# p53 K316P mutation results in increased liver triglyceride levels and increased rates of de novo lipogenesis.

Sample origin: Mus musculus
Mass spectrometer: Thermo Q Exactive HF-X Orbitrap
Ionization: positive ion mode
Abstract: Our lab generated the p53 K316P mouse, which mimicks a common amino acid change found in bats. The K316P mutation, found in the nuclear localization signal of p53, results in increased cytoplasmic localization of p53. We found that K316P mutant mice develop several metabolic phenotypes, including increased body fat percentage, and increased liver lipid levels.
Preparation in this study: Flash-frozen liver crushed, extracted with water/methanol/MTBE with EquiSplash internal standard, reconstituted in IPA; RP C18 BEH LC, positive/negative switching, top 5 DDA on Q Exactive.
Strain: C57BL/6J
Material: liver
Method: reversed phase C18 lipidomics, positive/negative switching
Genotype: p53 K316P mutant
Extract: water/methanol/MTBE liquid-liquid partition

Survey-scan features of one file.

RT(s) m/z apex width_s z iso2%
865 959.8856 2.4e7 18 - -
865 945.8673 2.1e7 20 - -
865 313.2736 1.9e7 16 - -
865 263.2368 1.4e7 11 - -
865 527.4829 9.0e6 5 - -
866 832.7447 1.3e7 11 - -
869 1784.5742 1.6e7 14 1 -
870 939.8237 1.3e7 8 - -
870 1736.4958 1.2e7 18 1 98
870 964.8317 9.2e6 11 - -
870 949.8072 7.3e6 12 - -
870 624.5071 5.9e6 10 - -
870 919.8554 5.6e6 14 - -
872 961.8211 1.9e7 11 1 -
872 1646.4485 1.8e7 5 - -
872 970.8785 1.7e7 25 1 -
872 921.7286 1.6e7 22 1 -
872 984.8951 1.3e7 20 1 -
872 1762.5131 1.1e7 16 1 -
872 955.7766 1.0e7 7 - -
872 1789.5289 9.3e6 8 - -
872 892.7831 6.7e6 11 - -
872 1809.5841 6.4e6 7 1 -
873 679.5657 2.8e7 10 1 -
873 996.8945 1.5e7 10 - -
873 1010.9112 1.1e7 8 - -
873 1745.5558 9.1e6 5 1 84
873 597.4881 6.9e6 8 - -
873 1772.5738 5.9e6 7 - -
873 1719.5395 5.7e6 7 1 -
873 969.8669 4.6e6 7 - -
874 896.7704 2.7e7 14 1 -
874 1079.9484 2.5e7 5 1 -
874 537.4885 2.4e7 7 1 -
874 919.7707 2.3e7 7 1 46
874 871.7697 1.8e7 8 - -
874 983.8037 1.6e7 10 1 28
874 894.8625 1.1e7 10 1 -
874 1090.7591 7.6e6 11 - -
874 930.7627 6.6e6 8 - -
874 982.8739 6.0e6 7 - -
874 1184.8402 5.0e6 7 - -
874 1739.5062 4.7e6 8 - -
874 1815.5483 4.7e6 7 - -
874 990.8517 4.2e6 7 - -
874 758.5705 2.9e6 5 - -
876 940.8324 3.0e7 10 1 -
876 868.8477 2.5e7 8 1 31
876 810.7559 1.6e7 7 1 -
876 870.7535 1.4e7 12 - -
876 878.7299 9.6e6 7 - -
876 903.7416 9.0e6 5 - -
876 587.5032 7.7e6 7 - -
876 243.2877 6.3e6 10 - -
876 383.3676 6.0e6 5 - -
876 663.4547 5.9e6 11 - -
876 1022.9109 5.6e6 7 - -
876 782.5699 3.1e6 5 - -
877 947.7452 2.1e7 10 1 29
877 973.7647 1.0e7 8 - -
877 495.4415 7.0e6 7 - -
877 740.6784 6.3e6 5 - -
877 946.7870 5.5e6 7 - -
877 677.5507 4.6e6 11 - -
878 842.8323 2.5e7 6 - -
878 787.7552 1.5e7 6 - -
878 966.8463 6.4e6 10 1 -
878 886.8587 6.0e6 7 - -
880 735.7222 2.9e7 5 1 -
880 972.8970 2.4e7 5 - -
880 1724.4678 1.4e7 5 - -
881 1787.6025 2.1e7 11 1 81
881 1722.4708 1.6e7 7 - -
884 218.6829 2.0e7 5 - -
884 841.7648 1.5e7 7 1 -
884 265.2526 1.1e7 11 - -
885 1683.5410 2.2e7 4 1 -
885 833.7587 8.6e6 8 - -
885 893.7964 6.3e6 7 - -
887 867.7800 1.5e7 12 1 -
887 1813.6183 6.1e6 13 1 -
888 920.8614 1.3e7 13 1 -
888 681.5818 1.3e7 12 1 -
888 1661.5023 7.9e6 5 1 -
888 611.5393 5.3e6 5 - -
888 1665.5005 4.0e6 8 - -
889 923.7463 2.4e7 11 1 -
889 1766.5385 1.9e7 9 1 78
889 973.9007 1.5e7 9 - -
889 1714.5100 1.3e7 9 1 74
889 1792.5574 1.2e7 8 1 -
889 949.7614 1.2e7 9 1 -
889 574.4922 8.5e6 15 - -
889 871.7156 8.1e6 13 1 -
889 966.8470 6.8e6 12 - -
889 1012.9254 6.7e6 9 1 -
889 1819.5807 6.4e6 5 - -
889 983.8072 6.4e6 5 1 -
889 626.5228 5.3e6 15 - -
889 1030.8784 4.0e6 8 - -
891 1795.4833 2.8e7 5 1 -
891 986.9097 1.7e7 13 1 -
891 1794.4833 1.4e7 4 - -
891 963.8392 1.4e7 11 - -
891 957.7900 1.2e7 5 1 -
891 915.8204 9.3e6 6 - -
891 1801.4843 8.6e6 4 - -
891 998.9099 8.2e6 12 1 -
891 931.7712 7.5e6 8 1 -
891 894.7528 6.4e6 15 - -
891 749.7377 4.2e6 5 - -
891 707.5967 3.3e6 9 - -
891 976.8309 2.6e6 9 - -
891 337.2737 2.6e6 7 - -
892 1754.5446 1.1e7 7 1 61
892 643.5669 1.1e7 8 1 -
892 906.7640 1.0e7 10 - -
892 1749.5888 6.6e6 5 1 -
892 1776.6089 4.9e6 5 - -
892 649.5189 3.7e6 10 1 -
892 1124.9796 3.5e6 7 - -
892 1744.5370 2.2e6 9 - -
893 921.7868 3.0e7 9 - -
893 563.5402 2.6e7 12 1 -
893 587.5403 2.3e7 7 1 -
893 860.8121 1.7e7 7 1 -
893 589.5198 1.5e7 8 1 -
893 911.7470 1.3e7 5 1 -
893 934.8755 1.0e7 11 1 -
893 920.7704 9.7e6 16 - -
893 948.8026 9.1e6 16 - -
893 563.5042 9.0e6 9 1 -
893 950.8174 8.8e6 16 1 -
893 865.7629 7.9e6 8 - -
893 866.7659 7.8e6 7 - -
893 645.5816 7.0e6 8 1 -
893 843.7788 6.7e6 7 1 -
893 623.5031 6.1e6 26 1 -
893 947.7998 5.7e6 9 - -
893 1780.5609 5.6e6 5 1 77
893 937.7649 4.7e6 5 - -
893 1728.5248 4.5e6 5 1 -
893 946.7873 4.5e6 10 - -
893 967.8523 4.3e6 13 - -
893 1449.9802 2.5e6 5 - -
893 524.4758 2.2e6 9 - -
894 870.7568 2.5e7 11 1 -
894 869.7569 2.3e7 7 - -
894 561.5247 2.0e7 8 1 -
894 896.8794 1.5e7 7 1 -
894 985.8189 1.4e7 10 1 -
894 834.7922 1.2e7 5 - -
894 964.8378 8.5e6 15 - -
894 839.7462 7.3e6 7 1 -
894 615.5352 6.5e6 9 - -
894 989.8623 4.0e6 8 - -
894 537.4884 3.5e6 27 - -
894 1009.8937 3.5e6 8 - -
894 901.7250 3.5e6 9 - -
894 914.8889 3.4e6 7 - -
894 782.5692 3.0e6 11 - -
894 1001.7922 2.8e6 7 - -
894 806.5696 2.4e6 7 - -
894 768.5556 2.1e6 7 - -
896 838.7866 2.3e7 7 1 14
896 905.7561 1.6e7 9 - -
896 1737.5161 1.6e7 5 1 87
896 537.5238 1.6e7 9 1 -
896 589.5558 1.3e7 11 1 -
896 884.8120 1.1e7 5 - -
896 651.5343 1.1e7 13 1 -
896 968.8651 9.0e6 13 1 -
896 975.7775 8.4e6 12 1 -
896 1734.5202 8.1e6 5 - -
896 1126.9988 7.8e6 8 1 -
896 895.7166 7.2e6 9 1 -
896 1032.8974 6.8e6 25 1 -
896 1024.9265 5.3e6 9 - -
896 889.7629 3.9e6 9 - -
896 786.6016 3.7e6 9 - -
896 994.8758 3.1e6 5 - -
896 810.5998 2.7e6 8 1 -
896 1039.9470 2.4e6 5 - -
896 820.7401 2.1e6 9 - -
897 853.7293 9.2e6 13 1 -
897 811.7540 7.7e6 7 - -
897 523.4727 5.7e6 19 - -
897 822.7537 5.7e6 57 1 -
897 941.7929 5.5e6 7 - -
897 1100.9775 5.4e6 5 - -
897 915.7775 5.1e6 8 - -
897 844.7425 4.3e6 11 - -
897 550.6293 4.0e6 160 - -
897 827.7124 1.9e6 5 - -
899 1000.9289 1.9e7 13 1 -
899 1868.5058 1.4e7 5 1 -
899 785.7340 1.3e7 8 1 -
899 806.7952 1.2e7 7 1 -
899 639.5713 7.5e6 7 - -
899 496.4447 4.0e6 154 - -
900 1019.9512 2.9e7 5 1 -
900 951.7777 2.6e7 13 1 25
900 912.8433 2.1e7 7 - -
900 1294.2227 2.0e7 4 - -
900 780.7813 1.6e7 7 1 -
900 1014.9436 1.5e7 15 1 -
900 1293.2184 1.4e7 5 - -
900 939.8408 1.3e7 17 - -
900 895.8124 1.2e7 12 1 28
900 613.5554 9.9e6 12 1 -
900 1026.9420 5.4e6 16 1 -
900 1848.6212 5.4e6 9 1 86
900 978.7955 4.3e6 15 - -
901 1822.6028 1.2e7 9 1 85
901 685.6133 9.6e6 8 1 -
901 1843.6666 5.6e6 6 1 -
901 664.4564 3.1e6 20 - -
903 988.9273 2.7e7 15 1 24
903 1791.6333 2.5e7 8 1 87
903 1796.5907 2.4e7 9 1 82
903 869.7931 1.3e7 16 1 -
903 1817.6489 1.2e7 8 1 110
903 1809.5416 1.0e7 8 1 -
903 954.7884 3.2e6 11 - -
903 640.5752 2.7e6 15 - -
904 948.8946 3.0e7 7 1 22
904 1739.6038 1.9e7 5 1 68
904 1744.5592 1.7e7 7 1 79
904 921.8259 6.3e6 9 1 -
904 1016.9487 5.4e6 12 - -
904 341.3052 4.2e6 12 - -
905 899.7459 2.4e7 8 1 24
905 962.9107 2.1e7 8 1 21
905 938.8584 9.3e6 17 - -
905 663.4542 4.2e6 40 - -
905 1743.5421 3.7e6 7 - -
905 868.7415 2.3e6 24 - -
906 857.7580 2.8e7 8 1 -
906 1007.8831 2.1e7 7 - -
906 1943.5280 1.5e7 5 1 -
906 1942.5246 7.5e6 4 - -
906 1153.0104 7.3e6 8 1 -
906 1949.5228 6.0e6 4 - -
906 977.7902 5.8e6 19 - -
906 683.5977 5.0e6 23 1 -
906 1011.8365 4.2e6 6 - -
906 922.8744 4.2e6 12 - -
906 873.7307 3.1e6 5 - -
906 1179.0265 3.1e6 13 1 -
906 947.7913 2.5e6 11 - -
906 823.7594 2.0e6 92 - -
908 879.7433 2.8e7 27 - -
908 886.8247 1.3e7 7 - -
908 891.7780 7.0e6 7 1 -
908 903.7454 6.7e6 36 - -
908 917.7920 5.8e6 7 - -
908 898.7340 4.1e6 15 - -
908 860.8115 4.1e6 7 - -
908 1100.9805 3.9e6 6 1 -
908 834.7912 3.5e6 5 - -
908 844.7407 2.2e6 67 - -
908 337.2738 1.5e6 28 - -
909 383.3672 1.4e7 7 1 -
909 1034.9089 8.5e6 15 - -
909 987.8354 8.4e6 15 - -
909 1883.5573 7.4e6 5 1 -
909 906.7638 6.0e6 11 - -
909 966.8531 4.5e6 18 - -
909 985.8210 4.4e6 8 1 -
909 1882.5558 3.7e6 5 - -
909 1326.1263 3.2e6 7 1 -
909 994.8792 3.2e6 18 - -
909 1040.9601 3.2e6 17 1 -
909 893.7021 3.0e6 35 - -
909 777.7703 2.6e6 5 1 -
909 707.5976 2.5e6 10 - -
909 1451.9942 2.2e6 41 - -
909 975.8313 2.1e6 15 1 -
909 1201.8637 1.7e6 14 - -
910 923.7981 2.2e7 11 - -
910 645.5820 1.9e7 9 1 -
910 970.8798 1.7e7 12 1 -
910 949.8162 9.1e6 8 - -
910 950.8182 8.8e6 14 - -
910 921.7288 2.9e6 15 1 -
910 1202.8571 2.5e6 169 1 -
910 745.6321 1.8e6 91 - -
910 924.7472 1.7e6 14 - -
910 834.6027 1.4e6 65 - -
912 867.7781 2.6e7 10 1 -
912 888.8406 2.5e7 8 1 -
912 1129.0108 1.8e7 11 1 32
912 893.7926 1.0e7 10 1 -
912 1102.9957 9.6e6 7 1 42
912 819.7800 9.2e6 7 1 -
912 845.7961 9.2e6 8 1 -
912 495.4414 8.5e6 147 - -
912 647.5974 7.5e6 11 1 -
912 871.8114 6.8e6 12 - -
912 895.7152 5.4e6 32 1 -
912 643.6023 4.4e6 5 - -
912 1133.9650 4.3e6 7 1 -
912 939.7783 4.2e6 7 1 -
912 829.7279 4.0e6 10 1 -
912 618.5546 3.9e6 11 - -
912 597.4884 3.3e6 48 - -
912 1107.9515 3.2e6 10 - -
912 831.7447 3.1e6 12 1 -
912 901.7288 2.6e6 38 - -
912 671.5978 2.5e6 10 - -
912 851.7116 2.2e6 15 - -
912 796.7394 2.2e6 114 - -
912 1205.0401 1.6e6 12 - -
912 535.5091 1.3e6 8 - -
912 284.3312 1.1e6 8 - -
913 593.5511 2.0e7 8 1 -
913 1155.0272 1.1e7 14 1 -
913 561.5245 8.4e6 8 1 -
913 1013.8504 3.5e6 14 1 -
913 587.5402 3.1e6 12 - -
913 1051.0160 2.4e6 5 1 -
913 1159.9816 2.3e6 12 - -
913 1449.9818 2.2e6 58 - -
913 919.7167 1.9e6 24 - -
913 992.8702 1.9e6 12 - -
913 1060.9268 1.8e6 20 - -
913 1076.9777 1.8e6 8 - -
913 645.6160 1.4e6 5 - -
913 566.5224 1.3e6 19 - -
915 866.8174 1.6e7 8 1 18
915 898.8928 7.3e6 5 1 -
915 617.5862 6.8e6 12 1 -
915 810.7914 6.0e6 5 - -
915 815.7470 4.9e6 5 - -
915 681.5820 4.7e6 14 1 -
915 240.2322 3.3e6 28 - -
915 1003.8086 2.6e6 11 1 -
915 709.6135 2.3e6 11 - -
915 788.6118 1.7e6 139 - -
915 894.7037 1.6e6 34 - -
916 655.5665 1.8e7 11 - -
916 619.6020 8.9e6 7 - -
916 913.8443 8.9e6 7 - -
916 988.8396 6.5e6 16 - -
916 1181.0431 5.1e6 16 1 -
916 768.7086 2.4e6 15 - -
916 970.8284 2.1e6 5 - -
916 1052.9625 1.8e6 8 - -
916 807.5742 1.5e6 135 - -
916 764.5235 1.4e6 7 - -
916 808.7389 1.2e6 8 - -
917 1958.5780 7.2e6 5 1 74
917 615.5710 7.2e6 14 1 -
917 878.7329 6.3e6 24 - -
917 1060.0043 3.2e6 4 - -
917 1956.5755 2.7e6 5 - -
917 820.7401 2.1e6 56 - -
917 1160.9874 2.1e6 10 - -
917 637.5562 1.9e6 5 - -
917 1087.7998 1.8e6 144 - -
917 862.7846 1.7e6 45 - -
917 818.8005 1.7e6 5 - -
917 598.4916 1.3e6 49 - -
917 407.3675 1.3e6 10 - -
919 685.6134 2.8e7 8 1 -
919 687.6288 2.0e7 12 1 -
919 989.8503 1.6e7 12 1 -
919 979.8097 1.5e7 9 1 27
919 368.4255 1.2e7 150 - -
919 791.7862 1.1e7 7 1 15
919 1042.9754 1.0e7 11 1 32
919 1028.9581 1.0e7 11 1 33
919 923.8437 8.0e6 12 1 -
919 1005.8213 3.9e6 12 1 -
919 996.8944 3.7e6 23 - -
919 1054.9736 2.9e6 12 1 -
919 813.7688 2.3e6 5 - -
919 1069.9914 2.3e6 9 - -
919 1207.0568 2.0e6 9 1 -
919 388.3941 1.7e6 144 - -
919 794.7237 1.6e6 69 - -
919 711.6302 1.5e6 31 - -
919 312.3626 1.3e6 90 - -
920 953.7937 2.7e7 11 1 33
920 1016.9590 2.6e7 11 1 28
920 1002.9432 2.5e7 9 1 26
920 940.8737 1.3e7 15 1 -
920 945.8202 4.6e6 12 1 -
920 1184.8422 4.6e6 91 1 28
920 808.8115 2.9e6 5 - -
920 1878.6727 2.3e6 5 1 85
920 875.7108 1.8e6 8 - -
920 1682.2400 1.4e6 57 - -
920 1874.7142 1.3e6 6 - -
921 914.8560 1.5e7 12 1 -
921 897.8279 9.9e6 8 1 -
921 641.5872 9.2e6 8 1 -
921 919.8081 7.4e6 11 1 -
921 1852.6479 4.9e6 6 1 71
921 1847.6960 2.5e6 5 1 108
